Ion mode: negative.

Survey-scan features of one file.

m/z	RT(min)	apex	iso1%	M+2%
485.282	14.47	4.8e1	-	-
887.677	14.47	2.1e1	-	-
353.200	14.49	1.0e1	-	-
174.826	14.49	5.0e1	-	-
159.874	14.50	1.0e1	-	-
325.185	14.51	3.1e1	-	-
308.750	14.51	1.2e1	-	-
481.337	14.54	1.4e1	-	-
902.684	14.54	1.3e1	-	-
234.819	14.54	1.0e1	-	-
171.830	14.54	8.1e0	-	-
653.414	14.55	2.6e1	-	-
174.830	14.56	4.9e1	-	-
112.986	14.56	1.6e1	-	-
199.848	14.57	2.2e1	-	-
888.692	14.57	1.7e1	-	-
492.111	14.57	1.3e1	-	-
903.695	14.57	8.1e0	-	-
329.131	14.58	1.6e1	-	-
310.749	14.58	1.5e1	-	-
199.808	14.58	9.1e0	-	-
293.181	14.59	2.5e1	-	-
270.863	14.59	8.1e0	-	-
657.427	14.60	1.9e1	-	-
698.487	14.60	1.0e1	-	-
134.889	14.61	5.3e1	-	-
136.871	14.62	3.1e1	-	-
406.274	14.62	2.1e1	-	-
118.901	14.63	1.5e1	-	-
409.247	14.65	2.3e1	-	-
485.294	14.65	4.6e1	-	-
117.927	14.65	3.3e1	-	-
162.840	14.65	2.5e1	-	-
176.826	14.65	1.4e1	-	-
137.008	14.65	1.3e1	-	-
113.928	14.65	1.3e1	-	-
481.339	14.66	2.2e1	-	-
125.930	14.66	1.7e1	-	-
405.270	14.67	7.2e1	-	-
465.333	14.67	2.6e1	-	-
